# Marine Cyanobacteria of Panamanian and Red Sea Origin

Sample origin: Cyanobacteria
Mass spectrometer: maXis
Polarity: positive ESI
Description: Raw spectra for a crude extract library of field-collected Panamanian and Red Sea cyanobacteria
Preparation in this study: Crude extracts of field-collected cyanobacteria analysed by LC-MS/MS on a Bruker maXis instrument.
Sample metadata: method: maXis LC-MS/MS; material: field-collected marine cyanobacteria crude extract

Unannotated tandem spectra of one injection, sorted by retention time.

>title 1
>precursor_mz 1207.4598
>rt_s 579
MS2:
548.353 ... 40
549.344 ... 89
550.367 ... 57
553.253 ... 119
603.223 ... 512
604.226 ... 308
605.237 ... 999
606.240 ... 326
607.244 ... 79
609.267 ... 210
610.271 ... 90
611.266 ... 36
681.414 ... 65
1207.448 ... 121
$$$$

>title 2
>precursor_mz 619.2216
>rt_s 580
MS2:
445.234 ... 284
457.200 ... 198
460.226 ... 215
472.225 ... 835
473.233 ... 756
474.240 ... 832
475.210 ... 207
475.243 ... 482
476.223 ... 229
485.227 ... 250
486.205 ... 272
487.210 ... 358
490.233 ... 231
497.198 ... 231
498.205 ... 277
499.217 ... 305
500.215 ... 341
503.245 ... 324
504.245 ... 243
514.194 ... 200
515.238 ... 360
517.220 ... 258
531.240 ... 629
532.219 ... 343
534.223 ... 739
535.227 ... 305
549.256 ... 410
550.256 ... 515
551.262 ... 472
559.229 ... 682
561.212 ... 258
577.242 ... 229
592.395 ... 210
605.273 ... 217
605.453 ... 250
619.218 ... 999
$$$$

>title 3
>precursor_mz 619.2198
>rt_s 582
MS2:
434.250 ... 329
449.197 ... 316
449.235 ... 320
460.221 ... 291
472.227 ... 437
474.241 ... 450
476.244 ... 466
477.230 ... 366
478.225 ... 304
485.232 ... 346
489.216 ... 516
490.233 ... 404
492.986 ... 283
498.199 ... 512
499.197 ... 362
500.213 ... 545
502.191 ... 287
503.243 ... 932
504.247 ... 395
515.239 ... 583
517.216 ... 304
521.220 ... 383
521.253 ... 495
531.238 ... 795
533.255 ... 558
534.224 ... 429
535.233 ... 287
541.228 ... 279
549.252 ... 475
550.254 ... 978
551.263 ... 674
559.231 ... 999
560.233 ... 291
605.275 ... 803
616.380 ... 454
619.217 ... 795
$$$$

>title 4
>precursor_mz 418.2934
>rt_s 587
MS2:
125.059 ... 493
126.060 ... 139
135.041 ... 233
145.101 ... 191
153.056 ... 675
171.064 ... 451
172.073 ... 145
209.105 ... 188
223.126 ... 176
227.124 ... 999
229.133 ... 173
249.120 ... 142
291.157 ... 188
309.129 ... 121
339.256 ... 170
341.268 ... 160
361.236 ... 121
416.278 ... 179
418.289 ... 841
$$$$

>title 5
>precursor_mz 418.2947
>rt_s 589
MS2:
107.047 ... 195
125.057 ... 350
135.039 ... 169
149.017 ... 251
153.056 ... 679
171.067 ... 359
227.124 ... 575
228.136 ... 376
230.135 ... 281
361.218 ... 229
413.056 ... 251
418.292 ... 999
$$$$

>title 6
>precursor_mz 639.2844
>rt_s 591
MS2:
420.228 ... 56
421.237 ... 28
422.248 ... 27
451.215 ... 107
452.213 ... 53
465.231 ... 108
466.236 ... 140
467.237 ... 42
475.248 ... 25
477.220 ... 25
477.268 ... 48
492.216 ... 76
493.258 ... 141
494.267 ... 132
495.270 ... 34
503.244 ... 113
504.246 ... 44
505.246 ... 27
509.224 ... 48
521.254 ... 165
522.258 ... 53
523.234 ... 71
524.240 ... 42
537.248 ... 104
538.256 ... 322
539.261 ... 205
540.263 ... 31
547.235 ... 43
548.239 ... 41
549.247 ... 45
565.244 ... 179
566.249 ... 108
567.250 ... 27
595.286 ... 32
621.274 ... 51
639.280 ... 999
$$$$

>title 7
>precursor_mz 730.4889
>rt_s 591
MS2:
139.055 ... 53
147.118 ... 49
163.106 ... 99
192.016 ... 70
203.162 ... 78
262.171 ... 58
281.152 ... 66
283.170 ... 999
284.171 ... 280
335.215 ... 45
339.229 ... 498
340.237 ... 146
341.235 ... 93
384.029 ... 80
392.259 ... 362
393.262 ... 141
394.264 ... 65
395.268 ... 45
416.275 ... 68
417.300 ... 53
418.294 ... 469
419.297 ... 90
421.258 ... 219
421.309 ... 53
422.242 ... 77
422.298 ... 45
728.460 ... 92
730.484 ... 328
$$$$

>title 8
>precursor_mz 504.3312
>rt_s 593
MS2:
105.071 ... 101
121.068 ... 52
133.064 ... 42
145.106 ... 94
162.128 ... 39
163.113 ... 41
163.134 ... 51
176.111 ... 60
179.076 ... 83
190.125 ... 77
218.119 ... 46
219.125 ... 43
236.127 ... 138
249.114 ... 67
313.161 ... 53
332.182 ... 54
335.218 ... 53
374.235 ... 47
375.244 ... 42
392.208 ... 42
397.815 ... 66
444.307 ... 75
501.435 ... 99
502.116 ... 67
502.166 ... 80
502.312 ... 428
504.328 ... 999
$$$$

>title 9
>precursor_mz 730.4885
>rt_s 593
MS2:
131.081 ... 55
139.058 ... 75
147.115 ... 65
171.112 ... 115
179.087 ... 114
184.078 ... 79
283.170 ... 999
284.174 ... 161
304.138 ... 67
306.164 ... 71
337.221 ... 64
339.231 ... 422
340.243 ... 92
376.274 ... 114
392.260 ... 516
393.262 ... 176
394.258 ... 87
413.187 ... 53
416.276 ... 142
418.289 ... 413
419.301 ... 219
420.299 ... 54
421.244 ... 150
422.260 ... 61
423.273 ... 62
424.275 ... 58
509.153 ... 61
728.362 ... 54
728.559 ... 157
730.486 ... 603
$$$$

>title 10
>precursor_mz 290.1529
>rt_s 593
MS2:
121.834 ... 80
164.088 ... 79
198.076 ... 87
204.112 ... 86
208.105 ... 210
209.104 ... 144
210.113 ... 190
211.120 ... 146
215.107 ... 176
216.114 ... 140
217.121 ... 335
218.130 ... 402
223.123 ... 475
224.129 ... 207
230.130 ... 257
231.133 ... 275
232.128 ... 999
233.125 ... 249
236.116 ... 96
237.124 ... 138
238.128 ... 241
244.129 ... 166
246.127 ... 571
246.228 ... 80
247.121 ... 79
253.133 ... 611
254.135 ... 115
255.130 ... 376
260.142 ... 393
267.150 ... 589
290.152 ... 138
$$$$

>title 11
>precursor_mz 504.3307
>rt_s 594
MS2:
107.048 ... 61
147.117 ... 93
148.108 ... 73
162.128 ... 117
163.111 ... 92
164.113 ... 56
181.086 ... 62
181.125 ... 58
190.124 ... 67
208.129 ... 38
216.106 ... 58
218.112 ... 49
234.117 ... 56
236.130 ... 123
240.083 ... 43
249.107 ... 54
250.109 ... 51
254.141 ... 47
305.180 ... 53
336.149 ... 43
388.251 ... 42
390.179 ... 60
390.263 ... 44
392.198 ... 91
393.212 ... 54
442.305 ... 48
444.305 ... 170
445.318 ... 48
502.165 ... 40
502.313 ... 224
504.329 ... 999
$$$$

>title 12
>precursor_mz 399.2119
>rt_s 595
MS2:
105.068 ... 130
125.058 ... 140
150.093 ... 131
153.053 ... 62
171.066 ... 56
173.115 ... 85
210.107 ... 119
227.129 ... 52
230.134 ... 83
243.074 ... 63
257.307 ... 82
385.289 ... 79
397.430 ... 78
399.213 ... 999
$$$$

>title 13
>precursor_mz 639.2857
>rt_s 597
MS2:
420.233 ... 28
421.235 ... 25
449.268 ... 14
451.212 ... 100
452.216 ... 24
465.227 ... 73
466.234 ... 100
467.238 ... 26
477.261 ... 17
479.245 ... 23
492.214 ... 51
493.259 ... 73
494.264 ... 75
495.268 ... 15
503.243 ... 58
504.246 ... 29
509.216 ... 28
521.256 ... 108
522.260 ... 36
523.235 ... 56
524.240 ... 23
537.249 ... 84
538.257 ... 292
539.261 ... 96
540.262 ... 17
547.234 ... 47
548.240 ... 44
549.248 ... 18
551.264 ... 14
552.269 ... 32
565.246 ... 151
566.248 ... 68
567.248 ... 30
595.289 ... 24
621.271 ... 25
639.283 ... 999
$$$$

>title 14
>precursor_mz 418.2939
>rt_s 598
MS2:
108.917 ... 44
133.034 ... 58
252.124 ... 31
306.166 ... 50
416.278 ... 170
418.291 ... 999
$$$$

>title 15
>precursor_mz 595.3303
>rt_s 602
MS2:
132.013 ... 39
156.098 ... 39
162.104 ... 40
169.049 ... 39
169.098 ... 48
171.109 ... 32
216.055 ... 41
263.141 ... 37
291.211 ... 47
315.135 ... 56
334.168 ... 37
338.172 ... 37
421.236 ... 111
422.106 ... 39
422.242 ... 46
429.288 ... 32
473.254 ... 51
476.256 ... 69
479.238 ... 30
493.265 ... 37
494.269 ... 57
498.269 ... 32
507.274 ... 63
508.287 ... 36
522.297 ... 166
523.303 ... 75
524.311 ... 32
525.280 ... 30
533.256 ... 49
535.293 ... 39
567.292 ... 115
568.286 ... 32
569.306 ... 52
593.272 ... 101
593.479 ... 41
595.326 ... 999
$$$$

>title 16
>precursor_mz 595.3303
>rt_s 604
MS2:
147.111 ... 14
149.024 ... 14
158.102 ... 14
171.114 ... 12
173.104 ... 14
227.091 ... 14
227.187 ... 14
254.265 ... 18
275.174 ... 15
295.201 ... 22
313.204 ... 16
331.215 ... 14
407.225 ... 19
408.228 ... 14
421.238 ... 101
422.243 ... 44
423.103 ... 14
423.297 ... 13
434.248 ... 12
435.260 ... 20
465.226 ... 26
476.254 ... 23
479.241 ... 95
493.263 ... 14
494.260 ... 22
507.273 ... 34
508.274 ... 21
522.299 ... 86
523.305 ... 17
566.289 ... 25
567.292 ... 94
569.299 ... 13
591.305 ... 14
593.273 ... 21
593.403 ... 16
595.327 ... 999
$$$$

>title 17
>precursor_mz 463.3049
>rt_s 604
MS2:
144.036 ... 54
151.112 ... 60
185.101 ... 60
237.150 ... 59
239.059 ... 49
296.201 ... 66
382.297 ... 54
461.294 ... 121
463.303 ... 999
$$$$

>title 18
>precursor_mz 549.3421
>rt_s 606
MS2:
123.044 ... 25
151.079 ... 27
155.066 ... 35
161.059 ... 70
179.070 ... 38
189.053 ... 32
189.127 ... 24
207.066 ... 40
217.121 ... 37
225.077 ... 35
235.135 ... 27
258.152 ... 37
265.060 ... 52
281.105 ... 26
313.200 ... 28
331.210 ... 25
377.196 ... 82
378.193 ... 35
413.338 ... 26
436.233 ... 33
437.217 ... 77
446.247 ... 27
461.286 ... 24
489.313 ... 54
490.312 ... 42
491.119 ... 27
491.250 ... 31
491.315 ... 30
493.231 ... 25
505.265 ... 48
506.265 ... 36
528.021 ... 25
546.379 ... 85
547.303 ... 30
547.377 ... 45
549.339 ... 999
$$$$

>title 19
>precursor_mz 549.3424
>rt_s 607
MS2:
105.076 ... 20
117.074 ... 19
118.124 ... 20
122.066 ... 28
133.065 ... 18
147.116 ... 23
161.209 ... 19
163.067 ... 18
180.085 ... 22
189.064 ... 17
189.119 ... 23
207.064 ... 29
225.077 ... 41
227.084 ... 19
236.141 ... 16
265.071 ... 27
313.202 ... 33
325.094 ... 38
331.214 ... 16
377.192 ... 110
377.252 ... 19
378.228 ... 21
413.354 ... 17
413.993 ... 24
437.207 ... 54
471.175 ... 20
476.224 ... 16
489.314 ... 21
490.234 ... 17
490.309 ... 22
505.262 ... 30
507.278 ... 21
546.371 ... 48
547.379 ... 33
547.465 ... 18
549.340 ... 999
$$$$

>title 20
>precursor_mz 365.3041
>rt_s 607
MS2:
245.230 ... 79
252.144 ... 58
311.151 ... 78
337.255 ... 54
363.244 ... 128
365.301 ... 999
$$$$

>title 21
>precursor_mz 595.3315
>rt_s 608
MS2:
420.228 ... 5
421.238 ... 105
422.243 ... 37
435.254 ... 9
436.260 ... 7
465.228 ... 15
466.239 ... 8
476.254 ... 18
477.259 ... 8
479.244 ... 35
480.245 ... 14
493.258 ... 18
494.264 ... 19
495.270 ... 9
496.286 ... 5
507.273 ... 25
508.279 ... 8
521.295 ... 5
522.297 ... 87
523.300 ... 32
535.310 ... 12
536.308 ... 9
549.283 ... 6
566.290 ... 15
567.295 ... 79
568.297 ... 25
569.307 ... 7
595.328 ... 999
$$$$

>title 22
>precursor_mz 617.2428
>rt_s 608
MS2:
254.100 ... 60
367.220 ... 50
459.221 ... 63
471.216 ... 48
472.224 ... 257
473.226 ... 121
474.238 ... 484
475.249 ... 85
483.203 ... 65
484.178 ... 50
489.239 ... 60
497.201 ... 136
498.202 ... 326
499.210 ... 529
500.215 ... 522
501.226 ... 121
502.233 ... 53
503.253 ... 63
514.241 ... 72
525.188 ... 108
527.207 ... 95
529.183 ... 65
530.182 ... 84
531.244 ... 60
543.204 ... 351
544.204 ... 222
545.216 ... 276
546.224 ... 190
554.406 ... 65
555.281 ... 51
559.205 ... 68
562.211 ... 51
577.245 ... 57
605.274 ... 53
614.426 ... 50
617.239 ... 999
$$$$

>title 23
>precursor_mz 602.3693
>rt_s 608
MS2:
109.101 ... 168
147.085 ... 66
147.117 ... 59
170.074 ... 60
173.125 ... 95
175.121 ... 62
183.121 ... 74
220.116 ... 66
228.137 ... 156
263.148 ... 61
274.142 ... 157
275.144 ... 100
280.112 ... 61
292.154 ... 214
305.149 ... 72
323.250 ... 71
344.229 ... 108
351.232 ... 61
370.196 ... 112
389.194 ... 77
426.268 ... 63
429.270 ... 89
430.221 ... 153
473.215 ... 77
492.252 ... 79
504.234 ... 66
526.044 ... 63
528.212 ... 60
548.234 ... 57
568.448 ... 62
582.451 ... 139
599.333 ... 70
599.412 ... 117
600.359 ... 69
600.408 ... 79
602.362 ... 999
$$$$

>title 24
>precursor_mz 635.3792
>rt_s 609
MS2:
147.081 ... 54
205.092 ... 59
233.077 ... 96
251.089 ... 82
269.103 ... 60
283.166 ... 80
291.081 ... 59
295.198 ... 67
331.208 ... 106
351.106 ... 54
403.206 ... 64
444.230 ... 55
463.227 ... 184
498.200 ... 116
499.216 ... 68
500.220 ... 390
501.220 ... 119
504.244 ... 68
523.242 ... 86
532.195 ... 130
533.218 ... 60
545.217 ... 63
548.237 ... 114
549.233 ... 53
550.269 ... 65
551.430 ... 70
572.383 ... 66
576.244 ... 56
576.362 ... 65
588.257 ... 59
632.264 ... 90
632.416 ... 230
633.235 ... 149
633.355 ... 161
633.419 ... 170
635.373 ... 999
$$$$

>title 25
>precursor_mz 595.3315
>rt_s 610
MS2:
137.095 ... 5
295.191 ... 5
407.223 ... 5
421.238 ... 110
422.243 ... 46
434.249 ... 7
435.250 ... 8
436.258 ... 5
448.268 ... 5
465.226 ... 17
466.227 ... 9
476.257 ... 19
477.261 ... 7
479.244 ... 44
480.245 ... 16
493.254 ... 16
494.266 ... 33
495.272 ... 13
507.276 ... 20
508.277 ... 14
514.269 ... 5
521.291 ... 5
522.298 ... 92
523.302 ... 44
524.301 ... 6
535.308 ... 8
536.304 ... 8
566.289 ... 21
567.296 ... 103
568.301 ... 32
569.304 ... 6
595.327 ... 999
$$$$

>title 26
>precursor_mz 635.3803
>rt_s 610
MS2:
251.091 ... 134
291.090 ... 91
313.208 ... 66
331.214 ... 109
351.109 ... 80
460.210 ... 70
460.264 ... 92
463.228 ... 210
464.228 ... 84
471.187 ... 71
472.224 ... 73
489.224 ... 100
498.207 ... 147
499.212 ... 223
500.222 ... 529
501.220 ... 173
503.235 ... 150
504.191 ... 74
504.251 ... 132
505.235 ... 74
521.238 ... 74
521.274 ... 86
532.183 ... 170
533.192 ... 153
548.238 ... 267
551.438 ... 83
565.236 ... 68
570.444 ... 73
576.348 ... 135
632.141 ... 124
632.261 ... 71
632.411 ... 350
633.146 ... 112
633.239 ... 173
633.415 ... 248
635.377 ... 999
$$$$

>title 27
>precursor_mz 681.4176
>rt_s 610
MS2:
105.068 ... 28
121.069 ... 27
175.151 ... 27
187.106 ... 21
209.103 ... 22
221.133 ... 23
238.128 ... 27
251.096 ... 27
263.200 ... 27
272.157 ... 23
277.161 ... 34
293.219 ... 24
299.170 ... 23
306.217 ... 29
358.315 ... 29
435.249 ... 30
449.282 ... 36
450.292 ... 27
467.301 ... 34
492.298 ... 30
507.280 ... 23
527.315 ... 75
529.340 ... 27
551.795 ... 28
589.355 ... 25
603.375 ... 84
604.384 ... 46
607.436 ... 26
621.382 ... 38
621.414 ... 45
648.249 ... 26
663.398 ... 38
664.412 ... 21
678.382 ... 44
679.370 ... 37
681.415 ... 999
$$$$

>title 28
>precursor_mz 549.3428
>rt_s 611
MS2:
161.057 ... 15
179.071 ... 24
189.050 ... 15
207.065 ... 32
225.076 ... 25
247.058 ... 16
309.280 ... 15
332.223 ... 15
377.191 ... 55
378.225 ... 26
406.204 ... 14
434.247 ... 36
435.256 ... 87
436.261 ... 37
437.218 ... 45
449.193 ... 25
463.212 ... 152
463.281 ... 26
464.214 ... 14
477.220 ... 20
477.261 ... 20
478.234 ... 47
479.240 ... 29
489.316 ... 45
492.248 ... 19
503.243 ... 22
507.273 ... 75
508.282 ... 38
519.238 ... 14
521.252 ... 52
522.230 ... 38
523.254 ... 21
536.241 ... 20
546.374 ... 62
547.378 ... 47
549.339 ... 999
$$$$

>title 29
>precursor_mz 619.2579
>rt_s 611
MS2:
472.229 ... 50
473.231 ... 67
474.237 ... 134
475.235 ... 85
476.219 ... 38
477.260 ... 45
484.191 ... 53
485.231 ... 81
487.248 ... 39
497.194 ... 68
498.204 ... 136
499.210 ... 234
500.218 ... 310
501.225 ... 290
502.231 ... 57
503.241 ... 68
513.223 ... 39
516.278 ... 39
519.232 ... 39
525.186 ... 50
527.206 ... 112
528.210 ... 64
531.233 ... 142
543.198 ... 189
544.205 ... 66
545.215 ... 458
546.219 ... 211
547.228 ... 44
550.247 ... 57
551.270 ... 55
559.229 ... 43
560.242 ... 96
605.282 ... 76
617.239 ... 412
617.427 ... 83
619.254 ... 999
$$$$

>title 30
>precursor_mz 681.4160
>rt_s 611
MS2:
111.092 ... 17
169.106 ... 35
186.129 ... 18
248.172 ... 17
249.163 ... 25
251.181 ... 18
263.139 ... 22
263.182 ... 29
284.168 ... 17
309.175 ... 20
313.745 ... 18
358.306 ... 29
365.209 ... 16
373.924 ... 16
434.252 ... 22
449.281 ... 20
467.287 ... 45
491.185 ... 18
494.252 ... 17
512.288 ... 25
527.312 ... 31
528.312 ... 30
529.325 ... 27
533.064 ... 17
562.306 ... 15
592.438 ... 16
603.377 ... 64
604.385 ... 45
621.389 ... 36
622.401 ... 36
650.396 ... 24
678.363 ... 25
678.629 ... 19
679.271 ... 22
679.375 ... 36
681.411 ... 999
$$$$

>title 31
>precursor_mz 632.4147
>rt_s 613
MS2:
121.064 ... 139
187.077 ... 240
205.084 ... 219
251.090 ... 320
269.105 ... 268
348.140 ... 161
381.220 ... 165
403.210 ... 397
408.167 ... 199
460.265 ... 223
463.228 ... 311
485.190 ... 210
488.211 ... 206
489.232 ... 137
497.197 ... 251
498.207 ... 242
499.210 ... 506
500.220 ... 798
501.230 ... 199
502.221 ... 171
503.235 ... 504
504.248 ... 268
515.331 ... 277
516.200 ... 165
520.283 ... 264
521.288 ... 154
533.214 ... 167
546.231 ... 461
548.238 ... 988
549.243 ... 403
573.397 ... 201
575.358 ... 384
607.259 ... 139
629.404 ... 189
630.399 ... 234
632.413 ... 999
$$$$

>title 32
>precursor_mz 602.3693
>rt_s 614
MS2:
75.023 ... 52
145.069 ... 69
150.128 ... 76
191.141 ... 68
209.119 ... 49
219.136 ... 69
228.139 ... 133
244.113 ... 50
246.146 ... 201
247.131 ... 51
251.146 ... 83
252.158 ... 49
256.129 ... 85
262.258 ... 55
264.159 ... 63
274.147 ... 92
292.154 ... 139
310.162 ... 74
344.228 ... 100
370.193 ... 68
374.153 ... 59
389.203 ... 54
403.199 ... 67
421.297 ... 51
426.255 ... 63
430.218 ... 130
430.292 ... 51
482.328 ... 95
490.232 ... 74
491.233 ... 52
491.274 ... 49
542.348 ... 144
543.351 ... 62
583.450 ... 81
599.385 ... 66
602.365 ... 999
$$$$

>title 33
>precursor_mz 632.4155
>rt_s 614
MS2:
121.099 ... 194
150.024 ... 268
205.082 ... 240
251.092 ... 227
269.106 ... 254
275.178 ... 197
347.224 ... 169
403.207 ... 235
460.273 ... 232
463.228 ... 169
464.236 ... 306
483.184 ... 177
485.204 ... 221
486.208 ... 186
489.230 ... 237
490.230 ... 175
497.193 ... 559
498.196 ... 502
499.208 ... 489
500.214 ... 625
501.224 ... 183
502.235 ... 166
503.246 ... 360
504.250 ... 380
520.280 ... 197
533.213 ... 205
546.232 ... 259
547.229 ... 232
548.240 ... 816
549.244 ... 284
550.250 ... 180
552.758 ... 175
575.350 ... 183
576.354 ... 191
630.408 ... 284
632.420 ... 999
$$$$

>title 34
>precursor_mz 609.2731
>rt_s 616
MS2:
189.167 ... 61
205.085 ... 111
210.139 ... 67
251.093 ... 91
262.144 ... 52
269.103 ... 54
270.118 ... 51
308.146 ... 108
342.103 ... 71
436.225 ... 78
438.288 ... 53
449.231 ... 133
450.239 ... 62
451.248 ... 51
462.262 ... 52
463.219 ... 117
465.226 ... 73
476.217 ... 86
477.224 ... 95
478.228 ... 127
479.232 ... 91
499.246 ... 60
521.209 ... 66
522.200 ... 83
522.291 ... 85
533.247 ... 85
535.229 ... 66
536.225 ... 75
550.258 ... 819
550.380 ... 59
551.256 ... 259
552.259 ... 104
565.287 ... 76
607.266 ... 62
607.423 ... 74
609.268 ... 999
$$$$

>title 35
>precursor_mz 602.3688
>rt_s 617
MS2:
72.086 ... 71
150.129 ... 56
155.105 ... 87
183.114 ... 63
200.144 ... 56
201.131 ... 166
205.134 ... 50
228.136 ... 117
229.124 ... 80
246.147 ... 310
247.144 ... 81
262.250 ... 136
264.264 ... 109
274.146 ... 218
292.156 ... 188
323.154 ... 63
325.219 ... 56
326.239 ... 63
339.234 ... 81
344.220 ... 115
346.231 ... 55
361.666 ... 65
370.208 ... 91
430.221 ... 70
431.249 ... 76
437.344 ... 62
442.327 ... 68
447.908 ... 58
490.240 ... 69
542.349 ... 90
543.343 ... 101
583.451 ... 66
584.454 ... 71
585.410 ... 62
600.388 ... 78
602.364 ... 999
$$$$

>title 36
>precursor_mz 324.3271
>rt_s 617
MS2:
99.997 ... 63
107.084 ... 45
123.118 ... 91
125.095 ... 104
135.113 ... 45
248.247 ... 48
265.250 ... 153
266.248 ... 62
267.254 ... 56
324.327 ... 999
$$$$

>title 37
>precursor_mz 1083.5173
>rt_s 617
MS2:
184.096 ... 24
521.274 ... 27
533.251 ... 144
534.256 ... 112
535.269 ... 999
536.272 ... 352
537.274 ... 91
549.260 ... 22
549.339 ... 36
550.252 ... 33
557.258 ... 37
$$$$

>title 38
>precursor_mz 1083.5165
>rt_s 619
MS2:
313.277 ... 61
534.263 ... 69
535.270 ... 999
535.436 ... 47
536.275 ... 203
537.273 ... 142
549.339 ... 77
557.246 ... 60
593.867 ... 62
632.408 ... 44
$$$$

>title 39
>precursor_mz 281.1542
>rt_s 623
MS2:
102.090 ... 52
121.063 ... 362
121.103 ... 68
123.117 ... 83
135.118 ... 101
137.129 ... 67
141.070 ... 68
149.136 ... 66
165.068 ... 60
169.168 ... 82
175.109 ... 49
181.161 ... 74
195.075 ... 65
205.191 ... 72
213.127 ... 60
225.089 ... 94
227.109 ... 162
228.111 ... 101
239.107 ... 140
241.142 ... 69
247.241 ... 68
251.106 ... 264
252.107 ... 83
265.121 ... 118
266.129 ... 178
267.141 ... 51
279.156 ... 66
281.153 ... 999
$$$$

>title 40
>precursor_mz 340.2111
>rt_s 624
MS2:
121.065 ... 223
122.068 ... 74
132.164 ... 61
135.080 ... 56
145.064 ... 67
161.100 ... 46
175.113 ... 144
177.129 ... 99
181.095 ... 42
201.142 ... 62
213.130 ... 51
225.096 ... 215
225.126 ... 78
227.109 ... 223
228.105 ... 68
239.109 ... 231
248.166 ... 68
250.136 ... 45
265.125 ... 102
267.137 ... 175
281.153 ... 632
282.158 ... 309
283.169 ... 999
284.171 ... 276
285.173 ... 42
323.234 ... 44
$$$$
